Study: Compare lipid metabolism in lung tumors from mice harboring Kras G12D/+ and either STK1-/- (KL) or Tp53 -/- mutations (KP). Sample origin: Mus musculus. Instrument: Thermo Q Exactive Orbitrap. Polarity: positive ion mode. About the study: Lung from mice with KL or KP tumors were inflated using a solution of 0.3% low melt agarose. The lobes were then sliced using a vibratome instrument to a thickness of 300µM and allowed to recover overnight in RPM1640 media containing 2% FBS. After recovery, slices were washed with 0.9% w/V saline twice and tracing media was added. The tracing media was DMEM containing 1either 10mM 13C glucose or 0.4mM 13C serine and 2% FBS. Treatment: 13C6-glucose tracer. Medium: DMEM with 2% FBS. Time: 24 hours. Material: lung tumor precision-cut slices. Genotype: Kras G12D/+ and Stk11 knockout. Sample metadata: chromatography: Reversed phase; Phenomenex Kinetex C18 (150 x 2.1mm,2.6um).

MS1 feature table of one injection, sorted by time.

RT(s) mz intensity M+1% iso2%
708 835.594 2.8e6 - -
708 950.816 1.6e6 74 -
708 549.487 1.4e6 - -
708 840.590 1.1e6 - -
708 762.600 1.1e6 - -
708 747.514 8.9e5 - -
709 1550.159 1.7e6 - -
709 862.784 1.2e6 87 -
709 816.601 6.5e6 - -
709 1552.168 2.6e6 - -
709 973.794 1.0e6 - -
709 725.601 1.0e6 - -
709 769.555 6.4e5 - -
710 1512.100 4.8e6 99 -
710 825.631 4.7e6 24 -
710 1512.153 1.7e6 - -
710 1597.121 1.3e6 - -
710 1572.122 1.2e6 - -
710 1562.113 1.1e6 - -
710 844.525 8.3e5 - -
710 815.597 4.9e6 - -
710 1496.065 3.4e6 97 -
710 1626.178 1.4e6 - -
710 704.558 1.3e6 - -
711 1570.081 4.1e6 97 54
711 1453.101 4.1e6 43 35
711 814.573 1.7e6 - -
711 804.550 6.0e6 - -
711 1573.090 3.7e6 84 38
711 731.590 2.1e6 - -
711 735.602 2.0e6 - -
711 776.562 1.8e6 - -
711 1601.176 1.7e6 101 105
711 728.579 1.1e6 - -
712 792.602 5.1e6 - -
712 777.565 2.8e6 66 -
712 775.559 1.8e6 - -
712 730.587 1.5e6 - -
712 1605.188 1.4e6 - -
712 1497.109 1.4e6 - -
712 774.555 1.2e6 - -
712 772.548 1.1e6 - -
712 727.576 1.1e6 - -
712 737.610 1.1e6 - -
712 623.502 1.1e6 - -
712 1583.194 1.6e6 76 -
712 802.635 1.2e6 - -
713 1549.091 6.7e6 60 -
713 1546.083 6.5e6 89 -
713 791.598 6.2e6 - -
713 779.571 3.4e6 39 66
713 692.547 3.3e6 - -
713 702.582 1.3e6 - -
713 790.594 4.6e6 - -
713 1553.174 4.4e6 - -
713 1472.106 3.2e6 87 -
713 700.575 1.9e6 - -
713 698.569 1.6e6 - -
713 866.625 1.6e6 - -
713 1573.160 1.3e6 105 -
713 624.506 8.8e5 - -
714 1494.127 5.9e6 - -
714 1531.180 4.7e6 64 -
714 801.632 4.5e6 - -
714 805.553 3.1e6 - -
714 1480.073 1.3e6 134 -
714 771.544 1.1e6 - -
714 1537.134 1.0e6 - -
714 1531.046 8.1e5 - -
714 768.602 6.6e6 - -
714 1448.105 5.4e6 - -
714 1551.165 3.0e6 - -
714 734.511 9.2e5 - -
715 767.598 6.5e6 - -
715 772.527 5.2e6 54 -
715 1554.178 4.3e6 96 90
715 1529.174 3.3e6 120 -
715 1549.162 2.4e6 - -
715 1528.170 2.1e6 - -
715 696.562 1.5e6 - -
716 753.566 4.1e6 - -
716 1449.108 3.7e6 - -
716 751.560 2.9e6 - -
716 752.562 2.5e6 - -
716 1526.159 1.8e6 - -
716 1504.035 1.6e6 93 -
716 746.542 1.3e6 - -
716 1477.092 4.4e6 - -
716 816.589 2.5e6 52 -
716 750.557 1.7e6 - -
716 728.562 1.7e6 - -
716 845.636 1.6e6 - -
716 710.512 1.5e6 - -
716 748.548 1.1e6 - -
716 1511.130 1.1e6 71 100
716 725.551 1.0e6 - -
716 726.556 1.0e6 - -
716 824.579 9.4e5 - -
716 599.481 7.3e5 - -
716 735.586 6.8e5 - -
